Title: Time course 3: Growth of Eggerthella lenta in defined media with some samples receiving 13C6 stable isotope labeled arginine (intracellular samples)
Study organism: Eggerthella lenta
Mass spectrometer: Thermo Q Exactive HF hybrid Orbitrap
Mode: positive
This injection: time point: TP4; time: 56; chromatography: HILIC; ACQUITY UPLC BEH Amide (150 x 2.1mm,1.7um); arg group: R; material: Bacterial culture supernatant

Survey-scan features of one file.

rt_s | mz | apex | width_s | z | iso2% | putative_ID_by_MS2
102 | 239.1492 | 1.1e7 | 9 | 1 | 1 | C10H23O6+
102 | 256.1758 | 6.1e6 | 9 | 1 | 2 | C10H22O6 [M+NH4]+
103 | 284.2070 | 9.4e5 | 9 | 1 | - |
104 | 113.9638 | 3.7e6 | 14 | - | - |
104 | 100.0758 | 2.7e6 | 7 | - | - |
105 | 98.5121 | 1.3e6 | 22 | - | - |
106 | 256.3002 | 1.2e7 | 3 | 1 | 1 |
106 | 139.0504 | 2.2e6 | 4 | 1 | - | C6H7N2O2+
106 | 121.0398 | 1.5e6 | 4 | 1 | - | C6H5N2O+
106 | 72.0809 | 1.2e6 | 13 | - | - |
106 | 300.2020 | 3.6e6 | 10 | 1 | - | C12H26O7 [M+NH4]+
106 | 114.0915 | 1.6e6 | 3 | - | - | C6H12NO+
106 | 283.1754 | 9.3e5 | 10 | 1 | - |
107 | 87.0918 | 1.0e6 | 11 | - | - |
109 | 141.9588 | 3.6e7 | 6 | - | - |
109 | 344.2283 | 1.4e6 | 6 | 1 | - |
111 | 70.0653 | 1.0e6 | 4 | 1 | - |
112 | 100.0758 | 2.6e6 | 5 | - | - |
112 | 388.2545 | 7.7e5 | 6 | 1 | - |
112 | 88.0758 | 7.5e5 | 26 | - | - |
114 | 122.1017 | 8.0e5 | 4 | - | - |
115 | 122.1001 | 1.1e6 | 4 | - | - |
116 | 141.9588 | 3.4e7 | 10 | - | - |
116 | 118.0864 | 1.3e6 | 53 | - | - |
116 | 100.0758 | 2.6e6 | 3 | - | - |
119 | 113.9639 | 3.4e6 | 20 | - | - |
119 | 100.0758 | 2.7e6 | 8 | - | - |
119 | 87.0918 | 1.0e6 | 6 | - | - |
123 | 158.9490 | 2.0e6 | 7 | 1 | 6 |
125 | 199.9756 | 6.7e6 | 6 | 1 | 11 |
126 | 299.9130 | 1.1e6 | 8 | - | - |
127 | 130.1592 | 1.5e6 | 6 | 1 | - |
128 | 141.9588 | 2.8e7 | 4 | - | - |
128 | 103.9557 | 1.5e6 | 3 | 1 | - |
129 | 158.0272 | 6.5e6 | 8 | - | - |
129 | 75.0999 | 1.0e6 | 5 | - | - |
129 | 199.1887 | 1.6e6 | 342 | - | - |
133 | 97.9689 | 6.1e6 | 5 | - | - |
133 | 87.0918 | 1.2e6 | 14 | - | - | C4H11N2+
133 | 98.5121 | 1.1e6 | 10 | - | - |
137 | 100.0758 | 2.8e6 | 10 | - | - |
137 | 141.9588 | 2.7e7 | 2 | - | - |
137 | 72.0809 | 1.0e6 | 7 | - | - |
138 | 97.9689 | 5.9e6 | 3 | - | - |
140 | 146.9805 | 5.4e6 | 6 | - | - |
141 | 141.9588 | 2.7e7 | 6 | - | - |
141 | 288.2900 | 5.0e6 | 4 | 1 | 2 |
141 | 158.0272 | 5.9e6 | 4 | - | - |
141 | 97.9689 | 5.8e6 | 5 | - | - |
145 | 75.0999 | 9.2e5 | 9 | - | - |
145 | 402.3582 | 8.2e5 | 4 | 1 | - |
148 | 304.2849 | 3.0e6 | 7 | 1 | 1 | C17H38NO3+
148 | 138.9955 | 2.6e6 | 29 | - | - |
148 | 141.9587 | 2.6e7 | 8 | - | - |
148 | 144.9823 | 1.2e7 | 8 | - | - |
148 | 130.1592 | 7.6e6 | 5 | 1 | - |
148 | 158.0272 | 5.7e6 | 7 | - | - |
148 | 97.9689 | 5.7e6 | 19 | - | - |
148 | 146.9805 | 5.5e6 | 8 | - | - |
148 | 118.0653 | 4.0e6 | 19 | - | - |
148 | 113.9638 | 3.1e6 | 23 | - | - |
148 | 87.0918 | 1.2e6 | 5 | - | - |
149 | 72.0809 | 9.5e5 | 22 | - | - |
151 | 100.0758 | 2.6e6 | 8 | - | - |
152 | 87.0918 | 1.3e6 | 3 | - | - |
153 | 75.0999 | 9.1e5 | 3 | - | - |
153 | 141.9588 | 2.6e7 | 5 | - | - |
153 | 144.9823 | 1.1e7 | 12 | - | - |
153 | 146.9805 | 5.1e6 | 12 | - | - |
155 | 75.0999 | 8.2e5 | 6 | - | - |
156 | 158.0272 | 6.2e6 | 14 | - | - |
156 | 244.2638 | 2.7e6 | 5 | 1 | - | C15H34NO+
158 | 288.2900 | 1.9e6 | 4 | 1 | - |
162 | 141.9588 | 2.5e7 | 6 | - | - |
162 | 113.9638 | 2.7e6 | 5 | - | - |
162 | 103.9557 | 1.2e6 | 50 | - | - |
162 | 118.0863 | 1.1e6 | 21 | - | - |
164 | 75.0999 | 8.7e5 | 9 | - | - |
166 | 118.0652 | 3.9e6 | 6 | - | - |
166 | 72.0810 | 9.5e5 | 4 | - | - |
166 | 98.5123 | 8.4e5 | 4 | - | - |
169 | 299.3059 | 8.8e5 | 5 | 1 | - |
170 | 141.9587 | 2.5e7 | 9 | - | - |
170 | 113.9638 | 2.7e6 | 8 | - | - |
172 | 98.5121 | 9.2e5 | 8 | - | - |
174 | 87.0918 | 1.3e6 | 4 | - | - |
174 | 141.9587 | 2.4e7 | 3 | - | - |
174 | 144.9823 | 9.9e6 | 17 | - | - |
174 | 158.0272 | 5.7e6 | 13 | - | - |
174 | 97.9689 | 5.5e6 | 36 | - | - |
174 | 146.9804 | 4.5e6 | 3 | - | - |
174 | 88.0758 | 7.7e5 | 59 | - | - |
175 | 118.0652 | 3.7e6 | 2 | - | - |
175 | 329.3165 | 8.7e5 | 5 | 1 | - |
176 | 113.9638 | 2.6e6 | 8 | - | - |
177 | 158.0271 | 5.2e6 | 3 | - | - |
179 | 146.9805 | 4.3e6 | 17 | - | - |
180 | 141.9587 | 2.4e7 | 14 | - | - |
180 | 118.0864 | 1.1e6 | 12 | - | - |
180 | 87.0918 | 1.3e6 | 8 | - | - |
184 | 158.0272 | 5.5e6 | 3 | - | - |
185 | 138.0915 | 1.9e7 | 8 | 1 | - | C8H12NO+
185 | 113.9638 | 2.4e6 | 4 | - | - |
186 | 158.0272 | 5.1e6 | 4 | - | - |
189 | 118.1227 | 9.6e5 | 6 | 1 | - |
190 | 301.2853 | 1.9e6 | 5 | 1 | - |
192 | 75.0999 | 7.7e5 | 2 | - | - |
192 | 138.0915 | 2.4e7 | 3 | 1 | - | C8H12NO+
192 | 144.9823 | 8.9e6 | 3 | - | - |
192 | 113.9638 | 2.6e6 | 7 | - | - |
195 | 160.1334 | 1.2e6 | 8 | - | - |
196 | 141.9587 | 2.2e7 | 4 | - | - |
197 | 144.9823 | 8.4e6 | 12 | - | - |
197 | 146.9805 | 3.7e6 | 8 | - | - |
198 | 141.9588 | 2.0e7 | 2 | - | - |
202 | 158.0272 | 5.9e6 | 19 | - | - |
202 | 118.0864 | 1.1e6 | 16 | - | - |
205 | 141.9588 | 2.2e7 | 6 | - | - |
205 | 97.9689 | 4.9e6 | 16 | - | - |
205 | 118.0653 | 3.9e6 | 17 | - | - |
205 | 146.9805 | 3.7e6 | 4 | - | - |
205 | 102.1279 | 2.9e6 | 9 | 1 | - | C6H16N+
205 | 87.0918 | 1.3e6 | 27 | - | - |
206 | 144.9823 | 7.9e6 | 11 | - | - |
207 | 113.9638 | 2.5e6 | 3 | - | - |
208 | 146.9805 | 3.5e6 | 11 | - | - |
208 | 214.0802 | 9.1e5 | 20 | - | - |
212 | 141.9587 | 2.0e7 | 7 | - | - |
212 | 158.0272 | 5.3e6 | 10 | - | - |
212 | 98.5121 | 7.6e5 | 31 | - | - |
214 | 141.9588 | 2.1e7 | 3 | - | - |
214 | 113.9638 | 2.5e6 | 14 | - | - |
217 | 156.1385 | 8.3e5 | 16 | - | - |
219 | 141.9588 | 2.1e7 | 5 | - | - |
219 | 144.9823 | 7.6e6 | 5 | - | - |
219 | 97.9689 | 4.7e6 | 18 | - | - |
219 | 146.9805 | 3.5e6 | 18 | - | - |
222 | 158.0272 | 5.8e6 | 12 | - | - |
222 | 141.9587 | 2.1e7 | 6 | - | - |
222 | 113.9638 | 2.2e6 | 2 | - | - |
224 | 144.9823 | 7.4e6 | 6 | - | - |
228 | 141.9587 | 2.0e7 | 5 | - | - |
228 | 118.1227 | 1.0e7 | 8 | 1 | - | C6H16NO+
228 | 144.9823 | 7.4e6 | 5 | - | - |
228 | 100.0758 | 2.9e6 | 76 | - | - |
232 | 113.9638 | 2.3e6 | 7 | - | - |
232 | 87.0918 | 1.2e6 | 32 | - | - | C4H11N2+
236 | 146.9805 | 3.2e6 | 79 | - | - |
236 | 113.9638 | 2.3e6 | 7 | - | - |
240 | 141.9587 | 2.0e7 | 4 | - | - |
242 | 113.9638 | 2.1e6 | 2 | - | - |
243 | 158.0272 | 5.7e6 | 28 | - | - |
244 | 118.0652 | 4.0e6 | 8 | - | - |
245 | 141.9587 | 2.1e7 | 5 | - | - |
245 | 144.9823 | 6.6e6 | 5 | - | - |
250 | 118.0652 | 3.9e6 | 13 | - | - |
250 | 113.9638 | 2.5e6 | 8 | - | - |
250 | 158.1178 | 1.9e6 | 260 | 1 | - | C8H16NO2+
250 | 75.0998 | 1.1e6 | 4 | - | - |
250 | 72.0809 | 7.8e5 | 34 | - | - |
251 | 239.1757 | 1.2e6 | 11 | 1 | - | C13H23N2O2+
251 | 75.0999 | 1.1e6 | 8 | - | - |
251 | 118.0863 | 1.1e6 | 35 | - | - |
253 | 75.1002 | 9.2e5 | 3 | - | - |
255 | 100.0758 | 2.4e6 | 3 | - | - |
258 | 130.0864 | 1.1e6 | 8 | 1 | - | C6H12NO2+
259 | 141.9588 | 2.8e7 | 17 | - | - |
259 | 158.0272 | 5.9e6 | 5 | - | - |
259 | 100.0758 | 2.6e6 | 7 | - | - |
264 | 97.9689 | 6.4e6 | 32 | - | - |
264 | 113.9638 | 3.0e6 | 5 | - | - |
264 | 87.0919 | 1.3e6 | 4 | - | - |
268 | 141.9587 | 3.0e7 | 4 | - | - |
268 | 97.9689 | 6.0e6 | 4 | - | - |
268 | 113.9638 | 3.5e6 | 3 | - | - |
268 | 75.0999 | 1.0e6 | 11 | - | - |
271 | 87.0918 | 1.6e6 | 3 | - | - | C4H11N2+
272 | 141.9587 | 3.2e7 | 6 | - | - |
272 | 97.9689 | 7.0e6 | 6 | - | - |
272 | 158.0272 | 6.1e6 | 6 | - | - |
272 | 144.9823 | 5.6e6 | 10 | - | - |
272 | 100.0758 | 2.7e6 | 9 | - | - |
274 | 138.9955 | 3.0e6 | 65 | - | - |
277 | 158.0272 | 6.0e6 | 6 | - | - |
278 | 141.9587 | 3.2e7 | 6 | - | - |
278 | 75.0999 | 9.4e5 | 14 | - | - |
280 | 98.5121 | 1.1e6 | 23 | - | - |
281 | 158.0272 | 5.8e6 | 3 | - | - |
282 | 144.9823 | 5.4e6 | 7 | - | - |
282 | 113.9638 | 3.6e6 | 13 | - | - |
283 | 118.1227 | 3.4e6 | 3 | 1 | - |
285 | 141.9587 | 3.4e7 | 5 | - | - |
285 | 97.9689 | 7.5e6 | 13 | 1 | - |
285 | 144.9823 | 5.4e6 | 9 | - | - |
285 | 159.9694 | 4.8e6 | 122 | - | - |
285 | 118.1227 | 3.5e6 | 3 | 1 | - |
285 | 328.9157 | 1.9e6 | 61 | 1 | - |
285 | 87.0918 | 1.7e6 | 14 | - | - | C4H11N2+
285 | 72.9372 | 8.9e5 | 3 | - | - |
285 | 113.9638 | 3.8e6 | 14 | 1 | - |
286 | 287.8891 | 4.5e6 | 59 | 1 | - |
286 | 305.8997 | 8.1e5 | 63 | - | - |
287 | 158.0272 | 6.1e6 | 5 | - | - |
287 | 87.0918 | 1.9e6 | 4 | - | - |
287 | 72.9372 | 7.8e5 | 2 | - | - |
290 | 141.9588 | 3.2e7 | 5 | - | - |
290 | 158.0272 | 6.0e6 | 4 | - | - |
290 | 98.5121 | 1.4e6 | 10 | - | - |
290 | 72.9372 | 8.4e5 | 3 | - | - |
292 | 97.9689 | 6.7e6 | 13 | - | - |
293 | 72.0809 | 8.3e5 | 34 | - | - |
295 | 98.5121 | 1.7e6 | 6 | - | - |
296 | 100.0758 | 2.5e6 | 2 | - | - |
297 | 110.0202 | 8.4e5 | 24 | - | - |
297 | 100.1122 | 1.6e7 | 4 | 1 | - | Cyclohexylamine, C6H13N [M+H]+
297 | 178.1440 | 7.6e6 | 5 | 1 | - | C8H20NO3+
297 | 101.1156 | 9.4e5 | 4 | 1 | - |
298 | 98.5121 | 1.9e6 | 3 | - | - |
300 | 87.0918 | 1.9e6 | 2 | - | - | C4H11N2+
300 | 171.1493 | 1.3e6 | 8 | 1 | - | C9H19N2O+
300 | 113.9638 | 3.3e6 | 8 | - | - |
302 | 141.9587 | 2.7e7 | 3 | - | - |
302 | 106.0686 | 3.3e6 | 3 | 1 | 4 | C4H12NS+
302 | 89.0420 | 4.7e6 | 4 | 1 | 4 | C4H9S+
302 | 144.9823 | 4.5e6 | 44 | - | - |
303 | 106.0687 | 3.0e6 | 3 | 1 | 5 | C4H12NS+
303 | 98.5121 | 2.1e6 | 7 | - | - |
306 | 104.1071 | 3.3e7 | 5 | 1 | - | C5H14NO [M]+
307 | 98.5121 | 2.1e6 | 7 | - | - |
307 | 141.9587 | 2.4e7 | 3 | - | - |
307 | 118.0652 | 4.1e6 | 20 | - | - |
308 | 146.1177 | 1.4e7 | 4 | 1 | - | C7H16NO2+
308 | 97.9689 | 5.2e6 | 27 | - | - |
308 | 113.9638 | 3.0e6 | 10 | - | - |
308 | 75.0999 | 8.2e5 | 3 | - | - |
309 | 141.9587 | 2.2e7 | 8 | - | - |
309 | 87.0918 | 2.0e6 | 13 | - | - | C4H11N2+
310 | 158.0272 | 6.8e6 | 19 | - | - |
310 | 124.0871 | 1.0e6 | 44 | - | - | C6H10N3+
310 | 60.0446 | 7.9e5 | 40 | - | - |
310 | 110.0201 | 9.7e5 | 23 | - | - |
311 | 132.1021 | 3.4e6 | 47 | - | - |
311 | 302.1965 | 1.3e6 | 4 | 1 | - |
312 | 118.0652 | 4.1e6 | 10 | - | - |
313 | 158.0271 | 6.8e6 | 2 | - | - |
314 | 75.0999 | 9.0e5 | 8 | - | - |
314 | 98.5121 | 1.9e6 | 14 | - | - |
314 | 158.1541 | 1.5e6 | 4 | 1 | - |
314 | 118.0864 | 1.3e6 | 75 | - | - |
314 | 116.0707 | 1.0e6 | 54 | - | - |
314 | 72.0809 | 8.5e5 | 23 | - | - |
316 | 158.0272 | 6.4e6 | 5 | - | - |
316 | 113.9638 | 2.5e6 | 8 | - | - |
316 | 124.0871 | 1.0e6 | 25 | - | - | C6H10N3+
319 | 141.9588 | 1.8e7 | 13 | - | - |
319 | 100.0758 | 2.7e6 | 41 | - | - |
319 | 130.0864 | 9.1e5 | 5 | 1 | - |
324 | 202.1804 | 3.8e6 | 4 | 1 | - | 4-Hydroxy-1-(2-hydroxyethyl)-2,2,6,6-tetramethylpiperidine, C11H23NO2 [M+H]+
326 | 158.0272 | 6.1e6 | 6 | - | - |
327 | 75.0999 | 7.7e5 | 8 | - | - |
329 | 228.1055 | 5.4e6 | 6 | 1 | 4 | C11H18NO2S+
331 | 141.9588 | 1.4e7 | 2 | - | - |
332 | 158.0272 | 7.0e6 | 19 | - | - |
332 | 118.0864 | 1.2e6 | 6 | - | - |
332 | 75.0999 | 8.0e5 | 12 | - | - |
332 | 116.0708 | 7.8e5 | 5 | - | - |
334 | 116.0707 | 8.3e5 | 23 | - | - |
336 | 146.1178 | 9.9e5 | 4 | 1 | - |
337 | 88.0758 | 1.3e6 | 5 | 1 | - | C4H10NO+
338 | 141.9588 | 1.1e7 | 5 | - | - |
339 | 97.9689 | 2.3e6 | 9 | - | - |
339 | 199.1808 | 1.2e6 | 4 | 1 | - |
339 | 98.5121 | 8.5e5 | 2 | - | - |
341 | 185.1651 | 3.2e6 | 4 | 1 | - | C10H21N2O+
343 | 100.0758 | 2.5e6 | 42 | - | - |
348 | 134.1177 | 6.0e6 | 4 | 1 | - | C6H16NO2+
349 | 162.1126 | 4.2e6 | 5 | 1 | - | C7H16NO3+
349 | 97.9689 | 1.8e6 | 8 | - | - |
350 | 214.0802 | 1.1e6 | 15 | - | - |
352 | 158.0272 | 7.0e6 | 15 | - | - |
357 | 118.0653 | 3.5e6 | 4 | - | - |
357 | 141.9588 | 7.0e6 | 4 | - | - |
357 | 116.0707 | 8.6e5 | 5 | - | - |
358 | 75.0999 | 9.0e5 | 14 | - | - |
360 | 97.9689 | 1.3e6 | 18 | - | - |
370 | 120.1021 | 3.7e6 | 3 | 1 | - |
370 | 243.1833 | 1.4e6 | 3 | 2 | - |
370 | 158.0272 | 5.9e6 | 2 | - | - |
370 | 116.0820 | 3.0e6 | 3 | 1 | - | C4H10N3O+
371 | 60.0558 | 3.2e6 | 2 | 1 | - |
371 | 221.1702 | 9.5e5 | 4 | 2 | - |
372 | 60.0559 | 6.4e6 | 4 | 1 | - |
373 | 118.0653 | 3.9e6 | 3 | - | - |
376 | 76.0758 | 1.4e6 | 3 | 1 | - |
377 | 158.0271 | 6.4e6 | 24 | - | - |
378 | 118.0652 | 3.8e6 | 65 | - | - |
378 | 76.0758 | 1.3e6 | 4 | - | - |
384 | 100.0758 | 2.1e6 | 30 | - | - |
386 | 164.1283 | 2.1e7 | 4 | 1 | - | C7H18NO3+
387 | 214.0851 | 2.1e6 | 3 | - | - |
391 | 150.1126 | 3.6e6 | 4 | 1 | - |
392 | 87.0918 | 3.9e6 | 81 | 1 | - | C4H11N2+
400 | 158.0271 | 5.9e6 | 6 | - | - |
401 | 214.0802 | 1.0e6 | 5 | - | - |
403 | 116.0707 | 8.9e5 | 23 | - | - |
406 | 158.0272 | 5.5e6 | 14 | - | - |
407 | 188.0708 | 4.5e6 | 4 | 1 | - |
408 | 166.0863 | 7.2e7 | 3 | 1 | - | C9H12NO2+
408 | 120.0809 | 2.2e7 | 3 | 1 | - | C8H10N+
409 | 241.9982 | 4.2e6 | 3 | 1 | 14 |
409 | 103.0543 | 1.5e6 | 3 | 1 | - |
411 | 122.9246 | 1.5e7 | 4 | 1 | 15 |
411 | 206.8861 | 2.6e6 | 4 | 1 | 23 |
412 | 252.0458 | 7.9e6 | 6 | 1 | 8 |
412 | 290.8475 | 2.5e6 | 5 | 1 | 27 |
416 | 208.0140 | 1.2e6 | 4 | 1 | 14 |
417 | 132.1020 | 2.0e8 | 4 | 1 | - |
417 | 87.0998 | 2.8e6 | 4 | 1 | - |
417 | 133.0993 | 7.5e5 | 4 | - | - |
417 | 106.0864 | 1.3e7 | 4 | 1 | - | Diethanolamine, C4H11NO2 [M+H]+
417 | 88.0758 | 8.8e5 | 4 | 1 | - |
421 | 87.0918 | 3.2e6 | 10 | - | - |
421 | 100.0758 | 1.6e6 | 11 | - | - |
421 | 116.0707 | 1.1e6 | 20 | - | - |
421 | 75.0999 | 1.0e6 | 14 | - | - |
427 | 132.1020 | 5.9e7 | 3 | 1 | - |
427 | 118.0863 | 6.3e6 | 4 | 1 | - |
427 | 133.1054 | 4.0e6 | 4 | 1 | - |
428 | 158.0271 | 4.9e6 | 20 | - | - |
428 | 100.0759 | 1.5e6 | 3 | - | - |
428 | 70.0652 | 7.6e5 | 6 | - | - |
429 | 115.0867 | 9.0e6 | 3 | 1 | - | C5H11N2O+
430 | 87.0918 | 2.6e6 | 78 | - | - | C4H11N2+
439 | 116.0709 | 9.2e5 | 4 | - | - |
441 | 150.0585 | 1.9e7 | 3 | 1 | 4 | Methionine, C5H11NO2S [M+H]+
441 | 133.0319 | 3.6e6 | 3 | 1 | 4 | C5H9O2S+
441 | 104.0529 | 1.1e6 | 2 | 1 | 4 | C4H10NS+
442 | 158.0271 | 4.4e6 | 9 | - | - |
442 | 123.0554 | 9.5e5 | 3 | 1 | - |
443 | 100.0758 | 1.4e6 | 16 | - | - |
443 | 115.0867 | 8.9e5 | 12 | - | - | C5H11N2O+
453 | 146.0926 | 1.1e6 | 3 | 1 | - | C5H12N3O2+
458 | 132.1133 | 4.1e6 | 4 | 1 | - |
458 | 115.0868 | 2.2e6 | 5 | 1 | - | C5H11N2O+
458 | 154.0952 | 1.1e6 | 4 | 1 | - |
458 | 118.0863 | 1.4e7 | 2 | - | - |
458 | 72.0809 | 3.9e6 | 2 | - | - |
459 | 70.0652 | 4.1e6 | 4 | - | - |
459 | 117.0742 | 6.1e6 | 3 | - | - |
459 | 158.0272 | 4.2e6 | 4 | - | - |
459 | 90.9767 | 2.2e6 | 5 | - | - |
460 | 226.9517 | 3.2e6 | 6 | 1 | - |
460 | 236.0718 | 1.3e6 | 7 | 1 | 5 |
461 | 162.0503 | 2.3e6 | 6 | 1 | - |
461 | 158.9643 | 8.6e5 | 6 | - | - |
461 | 72.0809 | 6.9e6 | 4 | 1 | - |
461 | 70.0653 | 6.9e6 | 6 | 1 | - |
462 | 160.0347 | 5.2e6 | 5 | 1 | - |
463 | 116.0707 | 1.8e8 | 7 | 1 | - | C5H10NO2+
463 | 118.0863 | 2.9e7 | 6 | 1 | - |
463 | 70.0653 | 4.8e6 | 7 | 1 | - |
463 | 119.0897 | 1.7e6 | 7 | 1 | - |
463 | 228.0222 | 8.9e5 | 6 | - | - |
463 | 72.0809 | 8.1e6 | 4 | - | - |
463 | 158.0926 | 1.3e6 | 7 | 1 | - |
463 | 143.0817 | 7.7e5 | 9 | - | - |
465 | 158.0272 | 5.7e6 | 4 | - | - |
467 | 132.1021 | 4.2e6 | 69 | - | - | C6H14NO2+
467 | 118.0653 | 3.4e6 | 7 | - | - |
469 | 118.0653 | 3.2e6 | 3 | - | - |
469 | 72.0810 | 8.3e5 | 4 | - | - |
475 | 72.0810 | 9.3e5 | 5 | - | - |
478 | 158.0271 | 6.6e6 | 17 | - | - |
478 | 214.0850 | 2.3e6 | 13 | - | - |
480 | 152.0708 | 2.3e6 | 9 | 1 | - | C8H10NO2+
486 | 158.0271 | 6.2e6 | 8 | - | - |
486 | 100.0758 | 2.0e6 | 33 | - | - |
490 | 74.0600 | 1.2e6 | 3 | - | - |
492 | 102.0551 | 1.1e7 | 4 | 1 | - |
492 | 74.0602 | 6.7e6 | 2 | 1 | - |
492 | 142.0477 | 3.0e6 | 4 | 1 | - |
492 | 120.0656 | 7.0e7 | 4 | 1 | 1 | C4H10NO3+
492 | 121.0690 | 3.1e6 | 4 | 1 | - |
496 | 116.0709 | 1.5e6 | 4 | - | - |
497 | 157.1702 | 1.7e7 | 4 | 1 | - |
499 | 158.0272 | 6.3e6 | 10 | - | - |
500 | 175.1080 | 2.8e6 | 3 | 1 | - |
502 | 120.0657 | 9.4e5 | 8 | - | - | C4H10NO3+
503 | 214.0850 | 2.2e6 | 6 | - | - |
504 | 158.0271 | 6.5e6 | 21 | - | - |
505 | 319.1139 | 9.9e5 | 3 | 1 | - | C12H19N2O8+
506 | 118.0653 | 3.7e6 | 46 | - | - |
506 | 100.0759 | 1.9e6 | 2 | - | - |
511 | 218.1249 | 1.0e7 | 3 | 1 | - | C7H16N5O3+
511 | 84.0445 | 1.7e6 | 3 | 1 | - |
512 | 147.0766 | 2.6e7 | 6 | 1 | 1 | Glutamine, C5H10N2O3 [M+H]+
512 | 130.0500 | 1.3e7 | 6 | 1 | 1 |
512 | 169.0586 | 3.1e6 | 6 | 1 | - |
515 | 217.1548 | 2.0e6 | 3 | 1 | - |
515 | 72.0809 | 7.6e5 | 4 | - | - |
